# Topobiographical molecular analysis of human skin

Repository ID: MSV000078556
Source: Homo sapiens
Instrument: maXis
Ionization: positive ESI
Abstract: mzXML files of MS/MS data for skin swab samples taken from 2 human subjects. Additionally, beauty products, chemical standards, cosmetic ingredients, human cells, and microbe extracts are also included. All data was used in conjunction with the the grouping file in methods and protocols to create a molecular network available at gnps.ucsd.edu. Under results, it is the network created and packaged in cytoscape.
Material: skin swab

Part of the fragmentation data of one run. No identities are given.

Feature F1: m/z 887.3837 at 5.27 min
strong (>30%): 887.388
weak (<5%): 121.102 123.077 134.104 155.071 177.056 184.076 263.127 333.209 455.187 491.251 759.329 883.365 883.442 884.362 884.441 884.514 885.443

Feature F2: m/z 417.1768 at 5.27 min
strong (>30%): 119.085 135.080 415.244
medium (5-30%): 107.086 116.066 133.060 133.101 135.110 139.004 147.077 155.108 163.117 207.139 208.070 235.181 237.114 306.127 415.210

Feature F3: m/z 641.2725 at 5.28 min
strong (>30%): 641.276
medium (5-30%): 105.071 107.083 117.072 128.061 131.084 143.086 189.114 211.121 287.068 317.179 329.170 337.113 453.261 581.256 625.414 627.348 638.321

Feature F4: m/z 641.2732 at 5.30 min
strong (>30%): 641.275
medium (5-30%): 125.098 147.078 163.076 181.102 201.109 227.068 233.194 293.209 317.327 361.197 365.133 393.231 428.874 604.394 638.326 639.335 639.362

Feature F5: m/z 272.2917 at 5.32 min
strong (>30%): 272.293
medium (5-30%): 105.034 106.035 139.072 153.138 163.071 178.094 199.121 201.157 205.096 217.193 235.207 237.148 238.181 243.137 254.285 257.246 270.247

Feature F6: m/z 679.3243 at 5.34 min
strong (>30%): 337.104 365.134 679.328
medium (5-30%): 133.100 338.106 365.190 366.138 367.145
weak (<5%): 143.108 150.066 163.074 339.114 361.233 365.232 366.195 644.385 658.384 659.400

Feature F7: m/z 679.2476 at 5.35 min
strong (>30%): 337.104 365.135
medium (5-30%): 338.108 339.112 362.327 363.179 363.323 366.138
weak (<5%): 105.033 149.098 245.069 364.212 366.197 367.140 572.589 641.391 659.390 676.383

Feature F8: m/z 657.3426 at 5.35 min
strong (>30%): 337.103 338.107 339.109 340.112
medium (5-30%): 149.057 167.105 227.064 227.127 229.071 325.193 341.122 344.322 415.230 497.234 501.228 503.236 640.343 655.366

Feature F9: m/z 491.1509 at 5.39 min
strong (>30%): 334.096
medium (5-30%): 105.033 149.060 335.098 371.079 475.105
weak (<5%): 150.063 160.991 179.000 197.012 249.043 267.054 285.063 327.053 336.094 345.066 389.091 476.108

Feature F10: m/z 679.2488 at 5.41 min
strong (>30%): 337.103 365.134
medium (5-30%): 338.108 366.138
weak (<5%): 155.085 163.077 183.107 215.112 269.228 307.191 339.111 365.189 365.227 367.139 367.206 454.264 644.395 676.411

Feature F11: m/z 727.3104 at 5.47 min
strong (>30%): 727.311
medium (5-30%): 107.085 109.063 109.103 117.068 131.084 143.087 183.117 223.146 225.162 227.128 255.105 367.188 431.280 487.297 681.317 707.408 725.429

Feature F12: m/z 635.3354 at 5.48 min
strong (>30%): 337.103 365.138 635.337
medium (5-30%): 110.108 149.067 209.156 211.098 245.140 289.171 319.179 319.218 323.183 327.226 338.106 366.138 502.770 539.356 633.351

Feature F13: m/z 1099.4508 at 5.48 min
strong (>30%): 1099.459
medium (5-30%): 91.052 105.067 121.062 143.086 153.072 205.101 207.113 219.116 231.122 477.266 537.262 679.304 739.333 859.375 919.396 920.395 979.409

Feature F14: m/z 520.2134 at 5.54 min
strong (>30%): 149.059 184.072
medium (5-30%): 98.985 105.034 125.000 163.073 185.077 193.087 293.104 293.143 293.167 294.112 337.126 498.491 500.314 503.181 517.305 518.313

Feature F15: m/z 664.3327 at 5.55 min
strong (>30%): 337.102 664.339
medium (5-30%): 141.093 141.117 163.110 199.062 219.137 249.109 322.148 338.103 349.197 399.234 455.315 461.306 621.366 626.369 661.393 662.360

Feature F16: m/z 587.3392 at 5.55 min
strong (>30%): 125.092 227.127 381.222 397.220 399.235 400.243 415.233 569.331
medium (5-30%): 126.100 159.117 349.199 398.221 416.229 469.168 535.335 551.320 554.381 570.334

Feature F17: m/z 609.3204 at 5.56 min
strong (>30%): 609.322
medium (5-30%): 125.093 175.122 227.127 267.155 337.100 339.244 352.216 365.134 371.210 606.380 607.355
weak (<5%): 167.107 323.169 379.200 427.377 552.031 595.342

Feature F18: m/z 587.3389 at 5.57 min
strong (>30%): 227.128 381.230 397.218 399.236 415.227 551.323 569.329 570.334
medium (5-30%): 109.099 125.095 207.102 209.118 228.130 400.234 410.326 425.242 552.309 585.358

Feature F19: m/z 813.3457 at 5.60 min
strong (>30%): 813.351
medium (5-30%): 91.056 118.070 119.084 128.061 141.071 143.084 159.117 251.175 393.200 511.348 653.394 761.442 809.471 811.497
weak (<5%): 367.214 513.263 809.398

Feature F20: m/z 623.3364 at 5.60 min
strong (>30%): 623.338
medium (5-30%): 195.174 227.129 228.129 277.833 283.146 314.310 337.106 338.104 365.134 366.138 381.201 439.267 564.360 606.368 620.304 621.317 621.380

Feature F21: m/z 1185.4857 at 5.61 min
strong (>30%): 1185.490
medium (5-30%): 127.053 181.099 183.120 233.130 248.156 563.301 765.355 825.360 885.389 945.406 1005.420 1065.453 1066.456 1125.468 1126.493 1181.533 1182.553

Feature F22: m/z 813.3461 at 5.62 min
strong (>30%): 813.351
medium (5-30%): 117.070 119.089 145.103 167.088 169.098 179.105 181.102 195.119 221.122 251.178 252.185 275.122 312.204 409.230 479.268 527.224 809.399

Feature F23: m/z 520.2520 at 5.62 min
strong (>30%): 105.033 117.089 163.075 184.077
medium (5-30%): 124.996 137.102 147.056 164.079 221.116 240.127 253.139 291.190 340.277 363.258 369.134 383.673 402.182 427.170

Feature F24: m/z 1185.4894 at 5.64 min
strong (>30%): 1185.490
medium (5-30%): 141.068 207.115 221.131 297.171 564.307 706.315 765.347 825.364 885.384 945.414 1005.436 1006.437 1065.443 1067.452 1125.470 1181.542 1182.550

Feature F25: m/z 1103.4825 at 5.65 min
strong (>30%): 1103.490
medium (5-30%): 165.091 799.347 1043.428 1099.456 1099.531 1100.454 1100.532 1101.469
weak (<5%): 113.093 167.088 185.092 236.133 450.243 503.336 700.869 739.318 1098.531

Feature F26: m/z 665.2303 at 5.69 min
strong (>30%): 337.104 351.119
medium (5-30%): 338.108 352.122 365.128 663.338
weak (<5%): 105.032 123.080 139.002 187.148 188.079 273.193 339.116 366.135 611.354 626.479 662.291 663.397

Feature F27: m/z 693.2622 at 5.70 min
strong (>30%): 351.119 365.134
medium (5-30%): 109.063 153.089 215.141 275.193 337.104 352.121 353.133 355.236 366.138 367.135 381.116
weak (<5%): 164.088 245.116 253.190 689.370 691.391

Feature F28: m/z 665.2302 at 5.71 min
strong (>30%): 337.103 351.120 352.122
medium (5-30%): 227.121 333.203 337.232 338.107 353.129 365.138 453.243 663.339 663.417
weak (<5%): 259.172 359.106 365.243 471.264 615.347 631.405

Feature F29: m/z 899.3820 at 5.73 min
strong (>30%): 899.387
medium (5-30%): 91.049 121.068 145.101 157.104 277.195 293.197 337.216 338.219 419.210 539.265 818.385 849.359 865.512 896.501
weak (<5%): 143.085 167.086 199.146

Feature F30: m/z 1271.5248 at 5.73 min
strong (>30%): 1211.514 1271.523
medium (5-30%): 469.274 649.329 791.361 911.396 912.399 1031.450 1032.452 1091.474 1092.463 1151.483 1152.495 1153.500 1212.518 1267.567 1268.576 1269.569

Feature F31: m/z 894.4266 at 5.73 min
strong (>30%): 117.068 157.100 207.120 221.130 277.193 337.217 457.254 458.261 577.299 758.357 817.387 818.386 891.477 894.431
medium (5-30%): 155.085 181.098 193.102 849.847

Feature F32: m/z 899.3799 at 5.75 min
strong (>30%): 899.388
medium (5-30%): 119.085 121.102 159.111 187.082 198.132 249.164 277.194 322.126 479.235 539.262 553.797 628.795 659.305 818.379 895.435 897.392 897.788

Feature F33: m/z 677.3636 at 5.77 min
strong (>30%): 337.102 365.134
medium (5-30%): 163.076 207.142 289.093 315.195 333.200 335.186 338.107 366.137 380.219 430.230 515.328 639.424 645.400 673.416 675.408 677.372

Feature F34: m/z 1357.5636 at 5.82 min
strong (>30%): 1237.527 1297.543 1357.564
medium (5-30%): 131.087 167.084 495.292 997.442 1059.446 1117.494 1118.481 1119.501 1177.495 1178.509 1179.490 1298.548 1299.549 1353.619 1354.608

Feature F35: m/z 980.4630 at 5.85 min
strong (>30%): 117.068 143.085 207.117 303.212 903.415 904.421 980.469
medium (5-30%): 101.060 183.112 193.099 205.103 221.125 223.150 363.230 364.238 483.266 496.339 671.453

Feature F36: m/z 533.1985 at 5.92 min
strong (>30%): 362.127
medium (5-30%): 105.033 163.075 363.129 503.137 504.140
weak (<5%): 106.036 160.991 164.078 179.000 197.010 359.079 364.121 381.105 399.111 505.142 521.149 531.366

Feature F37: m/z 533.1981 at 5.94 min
strong (>30%): 362.126 515.393 531.364
medium (5-30%): 105.035 123.082 153.091 163.074 226.039 227.129 355.284 361.211 362.190 471.267 497.395 503.136 513.365 515.314 530.354

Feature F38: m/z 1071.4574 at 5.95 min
strong (>30%): 1071.459
medium (5-30%): 129.067 145.099 159.116 219.117 329.223 330.227 369.209 531.275 592.299 700.445 771.349 831.370 833.379 892.397 1011.441 1067.509 1068.501

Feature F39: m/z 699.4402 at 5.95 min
strong (>30%): 699.446
medium (5-30%): 105.030 107.083 109.103 131.083 143.089 148.085 163.073 164.114 213.109 343.158 383.121 479.277 511.340 629.403 661.431 696.435 697.474

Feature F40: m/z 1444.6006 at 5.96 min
strong (>30%): 1383.589 1384.593 1444.603
medium (5-30%): 421.176 447.241 1023.457 1203.514 1204.520 1205.526 1263.539 1264.541 1265.544 1323.559 1324.566 1325.560 1386.592 1440.651 1441.641

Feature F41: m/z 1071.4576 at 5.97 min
strong (>30%): 1071.460
medium (5-30%): 105.072 131.085 143.087 145.097 171.114 221.132 329.225 390.250 591.282 651.309 689.345 711.330 831.374 891.402 1066.488 1067.514 1068.501

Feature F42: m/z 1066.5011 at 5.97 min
strong (>30%): 105.070 891.393 989.460 1066.508
medium (5-30%): 91.055 117.070 131.084 157.102 201.132 219.113 247.145 311.195 329.225 449.267 629.324 651.315 831.375 990.469

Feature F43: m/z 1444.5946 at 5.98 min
strong (>30%): 1323.552 1444.602
medium (5-30%): 221.140 227.140 419.277 462.284 621.374 727.384 779.404 1023.460 1203.524 1264.549 1324.550 1325.582 1383.590 1384.590 1385.583 1441.628

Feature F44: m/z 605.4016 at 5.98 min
strong (>30%): 261.108 365.135 605.404
medium (5-30%): 179.104 187.118 233.193 291.194 295.165 335.219 337.104 366.140 401.229 427.241 571.337 587.326 587.373 602.373 603.383

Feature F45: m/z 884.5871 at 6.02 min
strong (>30%): 884.592
medium (5-30%): 105.073 117.092 121.110 150.102 173.093 185.075 211.063 233.184 234.184 313.174 317.069 483.124 495.800 597.348 867.558 882.394 882.568

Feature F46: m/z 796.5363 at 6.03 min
strong (>30%): 796.540
medium (5-30%): 233.187 247.204 779.507 780.529
weak (<5%): 105.075 107.085 118.072 184.079 198.134 203.181 277.094 338.160 365.182 375.897 384.176 451.264 485.250

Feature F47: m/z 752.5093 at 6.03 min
strong (>30%): 752.515
medium (5-30%): 735.484 736.492 749.429
weak (<5%): 143.084 147.083 166.073 227.132 287.145 325.170 337.210 365.132 374.730 522.358 634.776 735.432 750.383 750.442

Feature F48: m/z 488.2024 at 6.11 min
strong (>30%): 317.131
medium (5-30%): 105.033 163.076 177.091 190.058 221.956 252.011 257.068 275.077 316.945 318.134 337.057 338.044 339.045 453.352 457.173 458.177 473.362

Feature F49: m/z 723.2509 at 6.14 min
strong (>30%): 381.109
medium (5-30%): 382.112 383.110
weak (<5%): 135.050 163.075 252.135 275.202 291.203 294.032 326.152 342.191 365.138 382.844 384.113 385.268 447.245 668.437 702.344

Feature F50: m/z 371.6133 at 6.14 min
strong (>30%): 105.033 163.075
medium (5-30%): 105.059 106.038 124.042 151.157 163.145 167.815 168.005 222.126 293.035 297.040 309.098 310.103 312.094 336.288 337.039 354.331

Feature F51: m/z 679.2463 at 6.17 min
strong (>30%): 337.103 365.135
medium (5-30%): 338.108 366.138
weak (<5%): 121.100 137.105 177.124 182.104 301.215 319.196 332.173 337.215 339.115 364.252 367.143 645.397 677.358 677.430

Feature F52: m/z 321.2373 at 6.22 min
strong (>30%): 263.232 321.238
medium (5-30%): 109.101 125.098 141.093 151.147 155.110 169.123 186.172 225.104 230.125 231.085 245.223 281.246 292.126 297.119 301.293 303.228

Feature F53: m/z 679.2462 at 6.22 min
strong (>30%): 337.104 365.135
medium (5-30%): 338.109 366.138
weak (<5%): 147.117 151.110 223.149 227.110 231.102 341.198 367.138 381.255 405.250 641.431 676.411 677.335 677.384 677.413

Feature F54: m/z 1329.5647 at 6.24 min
strong (>30%): 1269.555 1329.567
medium (5-30%): 177.090 261.166 283.167 485.311 588.332 1029.474 1030.480 1089.485 1090.463 1149.504 1150.501 1209.533 1210.531 1211.534 1270.557 1271.547

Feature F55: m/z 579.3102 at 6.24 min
strong (>30%): 301.140 302.143
medium (5-30%): 303.144 576.323 577.329 579.312
weak (<5%): 245.072 245.100 257.189 279.067 279.156 280.154 319.144 337.201 355.211 356.222 416.331 529.376

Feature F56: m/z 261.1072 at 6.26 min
strong (>30%): 261.109
medium (5-30%): 95.082 105.069 109.098 137.098 139.074 142.051 147.117 155.985 191.115 193.118 229.134 239.136 245.225 246.225 257.142
weak (<5%): 92.059 123.085

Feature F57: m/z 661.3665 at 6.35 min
strong (>30%): 365.136 366.141
medium (5-30%): 177.122 195.118 209.161 245.142 255.130 286.832 313.272 337.105 393.845 471.332 623.457 658.390 659.376 659.421 659.501 661.363

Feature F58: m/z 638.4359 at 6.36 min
strong (>30%): 184.072 638.436
medium (5-30%): 125.003 150.132 185.074 330.675 337.111 339.158 348.178 375.200 379.156 421.368 453.329 477.364 553.285 617.400 618.428 635.445

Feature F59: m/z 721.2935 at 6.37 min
strong (>30%): 365.135 379.150 380.153
medium (5-30%): 124.999 227.133 291.196 366.138 367.138 379.271 381.107 381.155 563.349 667.425 705.482 706.434
weak (<5%): 106.039 684.421 719.451

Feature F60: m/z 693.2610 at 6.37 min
strong (>30%): 337.102 379.150 380.156
medium (5-30%): 109.101 137.095 165.093 177.120 187.066 231.140 245.141 338.109 381.161 395.272 661.392 689.464 690.486 691.401 691.484

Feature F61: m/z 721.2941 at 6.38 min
strong (>30%): 365.135 379.151
medium (5-30%): 119.045 125.093 177.091 201.114 221.119 366.142 375.246 377.189 380.154 381.162 401.214 402.219 577.300 675.403 705.473
weak (<5%): 706.481

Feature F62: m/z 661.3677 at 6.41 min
strong (>30%): 365.135
medium (5-30%): 184.073 366.139 367.142 659.495
weak (<5%): 104.064 124.999 126.065 221.140 227.065 245.144 363.217 433.310 471.340 627.368 658.413 658.504 659.443

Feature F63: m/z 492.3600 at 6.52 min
strong (>30%): 483.849 484.350 492.362
medium (5-30%): 127.112 133.086 177.114 392.745 395.219 461.834 477.356 484.846 485.353 486.326 486.830 487.346 489.349 490.301 490.813

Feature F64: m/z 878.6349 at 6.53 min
strong (>30%): 878.641
medium (5-30%): 133.085 861.609
weak (<5%): 109.100 125.093 129.069 151.078 161.057 177.110 199.157 227.149 254.276 358.369 449.935 465.296 648.646 862.612 875.422

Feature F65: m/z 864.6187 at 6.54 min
strong (>30%): 864.627
medium (5-30%): 133.085 145.103 221.138 257.246 441.252 847.594 861.611 862.619
weak (<5%): 119.088 253.155 271.152 459.290 538.419 814.497 849.598 861.505 862.443

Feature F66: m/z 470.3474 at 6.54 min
strong (>30%): 461.837 462.335 462.837 464.315 470.348
medium (5-30%): 133.084 177.110 362.220 370.735 373.220 411.321 435.300 451.367 453.332 464.821 465.837 468.326 468.386

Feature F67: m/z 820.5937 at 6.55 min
strong (>30%): 820.600
medium (5-30%): 133.085 803.568 817.582
weak (<5%): 117.093 177.109 221.139 257.250 271.271 287.213 315.289 397.248 415.261 436.276 804.573 817.545 818.454 818.586

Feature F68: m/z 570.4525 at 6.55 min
strong (>30%): 371.230 553.426 570.457
medium (5-30%): 133.085 177.112 221.137 227.238 271.229 309.193 315.288 327.198 472.785 499.766 538.336 551.360 554.436 555.439 568.446

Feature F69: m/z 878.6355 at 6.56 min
strong (>30%): 878.641
medium (5-30%): 127.150 357.206 861.619 862.623 863.621 876.518
weak (<5%): 175.118 189.127 364.267 434.243 441.261 456.168 472.011 475.299 554.209 728.994 876.605

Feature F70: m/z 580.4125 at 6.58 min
strong (>30%): 580.415
medium (5-30%): 133.086 163.076 361.125 362.125 367.335 385.264 459.197 501.318 549.889 550.407 552.363 571.900 572.399 574.875 577.373 577.414 578.417

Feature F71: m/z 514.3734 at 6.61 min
strong (>30%): 505.864 514.375
medium (5-30%): 133.084 177.113 417.236 483.842 495.389 506.364 506.865 507.361 508.340 512.412
weak (<5%): 232.131 289.164 406.250 414.762 484.348 508.842

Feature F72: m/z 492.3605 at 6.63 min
strong (>30%): 483.851 484.352 486.326 492.362
medium (5-30%): 133.086 177.114 232.132 384.737 392.747 393.244 395.228 461.836 462.345 484.850 485.356 486.827 489.320 489.367

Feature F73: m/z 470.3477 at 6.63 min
strong (>30%): 451.360 461.836 462.335 464.315 468.388 470.348
medium (5-30%): 133.084 177.110 265.159 283.175 362.225 370.736 371.240 373.211 373.715 452.366 462.840 464.817

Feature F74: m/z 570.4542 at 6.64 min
strong (>30%): 553.431 570.455
medium (5-30%): 177.112 183.210 265.163 315.283 371.227 554.432 555.438
weak (<5%): 133.087 221.136 271.263 283.173 327.199 371.294 372.232 466.380 509.405
